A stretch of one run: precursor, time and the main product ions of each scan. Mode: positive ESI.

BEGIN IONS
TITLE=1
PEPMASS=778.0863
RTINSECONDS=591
97.0643 38
210.9184 52
223.0724 43
223.9365 30
226.9144 28
241.9458 51
243.9420 101
244.9202 32
245.9367 32
246.9206 33
248.9200 59
254.1074 33
265.1516 31
287.9497 37
299.9253 34
315.9376 30
317.9391 46
320.9633 37
321.2493 31
355.0755 35
429.9508 42
541.9736 41
561.9768 62
567.9316 28
693.9941 999
694.9922 236
736.0389 259
737.0521 82
END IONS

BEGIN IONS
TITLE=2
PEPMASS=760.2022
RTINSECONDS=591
149.0443 282
167.0555 199
195.0046 351
207.0304 191
209.0102 179
223.0654 734
225.0470 999
248.9879 113
265.0186 132
267.0076 248
268.9747 213
281.0529 552
283.0330 162
286.0053 150
299.0625 940
300.0636 186
301.0606 165
355.0743 687
356.0753 263
357.0775 157
359.0307 233
360.0353 120
371.1029 860
372.1060 128
373.1028 226
429.0910 360
430.1085 118
504.1160 167
END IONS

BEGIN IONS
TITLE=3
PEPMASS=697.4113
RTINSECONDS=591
123.0397 100
132.1064 52
140.0755 69
142.0179 55
176.9829 52
183.1034 52
195.8055 79
207.0305 55
209.0110 63
209.0834 64
211.0322 57
223.0569 88
225.0447 129
227.0200 79
229.0018 81
243.0894 73
250.8707 57
251.9947 54
257.1493 54
265.8851 70
287.1089 55
287.1448 61
299.0638 55
359.0452 78
391.1619 52
403.2060 84
461.3275 111
697.4117 999
END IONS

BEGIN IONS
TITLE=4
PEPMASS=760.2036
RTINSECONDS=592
167.0549 165
195.0028 416
207.0328 286
208.0364 152
209.0116 197
223.0650 378
224.0678 154
225.0442 999
229.0193 150
267.0018 349
281.0544 286
285.0130 404
286.0121 187
297.0858 175
299.0623 973
300.0612 483
301.0550 144
355.0698 621
356.0730 219
357.0726 254
371.1032 611
372.1041 384
373.1082 276
429.0878 463
430.0893 229
447.1249 171
503.1180 197
504.1114 244
END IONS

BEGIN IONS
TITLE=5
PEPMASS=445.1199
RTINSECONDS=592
99.0457 105
99.0847 88
117.9613 84
123.0410 164
133.9747 109
149.0435 95
167.0540 179
179.1068 90
179.9857 95
191.9998 125
207.0373 125
224.0576 84
225.0491 253
267.0074 86
311.1312 80
331.2193 82
341.0303 125
359.0307 999
359.9768 97
360.0372 173
361.0320 146
365.1284 84
429.0858 109
430.0959 115
431.1083 86
443.1632 92
443.3022 317
443.3409 144
END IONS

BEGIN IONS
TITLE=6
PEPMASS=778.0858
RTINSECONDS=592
182.9718 55
185.9472 37
223.0644 120
225.0414 39
225.9400 37
236.9568 71
243.9395 108
244.9245 48
246.9208 65
247.9343 40
297.9327 41
299.0668 33
317.9350 79
337.9526 43
355.0700 64
357.9614 39
427.9502 33
429.9550 39
449.9521 80
561.9703 78
579.9830 52
605.5123 36
611.1633 34
693.9924 999
694.9936 127
696.0085 52
736.0389 343
737.0406 44
END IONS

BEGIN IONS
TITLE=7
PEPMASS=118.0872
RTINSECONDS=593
75.0538 76
76.9317 446
84.0683 102
94.9433 123
101.0600 89
105.0131 125
110.9304 65
114.9602 60
118.0883 999
END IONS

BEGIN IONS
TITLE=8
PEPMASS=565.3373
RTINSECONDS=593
111.0438 29
121.0649 21
123.0397 25
163.1129 24
175.0712 21
177.0909 22
183.1119 30
194.8385 27
197.2198 23
199.0585 22
199.0952 23
209.0072 24
223.0046 23
251.1341 23
282.2829 47
292.7171 31
299.3039 39
309.3269 47
310.3167 33
327.3369 55
331.0663 26
359.1861 34
383.0272 22
453.2043 27
512.4033 22
520.3155 28
533.9213 23
565.3372 999
END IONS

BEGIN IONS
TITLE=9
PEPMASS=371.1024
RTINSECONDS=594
77.0046 161
81.0726 229
91.0577 538
119.0608 211
123.0457 148
128.9773 143
161.1352 143
168.0608 166
177.1247 179
178.1413 184
181.1260 152
207.0267 175
211.0104 161
226.1025 152
250.9629 296
266.9969 372
280.1342 148
285.0184 735
293.1401 152
299.0619 175
300.0650 148
301.0266 166
303.0321 318
311.2599 179
355.0732 999
356.0696 358
369.1935 179
369.3894 305
END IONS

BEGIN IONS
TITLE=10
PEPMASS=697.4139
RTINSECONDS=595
111.0044 71
138.0652 73
147.0646 89
187.0158 60
193.0843 68
195.0652 60
197.0813 55
199.0905 62
207.0364 98
209.0136 109
211.0309 85
223.0616 62
225.0407 111
227.0308 135
265.0209 92
283.3087 70
299.0585 123
315.1463 78
329.1884 57
355.0807 70
359.1651 112
371.1659 93
400.9968 70
416.0721 62
534.9935 63
639.0478 57
671.5497 78
697.4169 999
END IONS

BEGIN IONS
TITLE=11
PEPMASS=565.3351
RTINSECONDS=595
81.0719 25
82.9455 28
83.0871 29
85.1033 26
95.0870 40
99.0457 35
111.0093 28
111.0402 26
111.1182 26
113.0499 24
113.1368 27
162.9670 25
210.0161 26
211.2034 29
225.0665 24
282.2798 51
283.2828 29
299.3086 37
309.3337 58
310.3238 43
311.3120 28
315.1465 27
394.9720 31
402.7119 26
422.7059 25
446.0449 25
491.1597 25
565.3367 999
END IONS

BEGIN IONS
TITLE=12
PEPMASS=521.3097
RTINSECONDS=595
79.0484 59
123.9974 68
149.0430 89
152.0170 58
155.0054 73
167.0571 71
183.0670 129
190.1583 71
190.9042 130
197.0822 59
207.0300 71
209.0160 203
216.0668 77
223.0676 259
225.0466 203
232.0133 61
252.1316 73
283.0321 100
299.0670 248
300.0642 82
301.0573 82
320.8720 76
353.7826 71
355.0833 67
409.1925 80
446.2130 67
481.3133 71
521.3052 999
END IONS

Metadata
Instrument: maXis
Study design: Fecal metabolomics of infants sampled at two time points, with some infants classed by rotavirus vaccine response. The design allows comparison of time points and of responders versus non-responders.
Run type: blank
Study: CMI - UVA Fecal Metabolomics 10.11.2018
MassIVE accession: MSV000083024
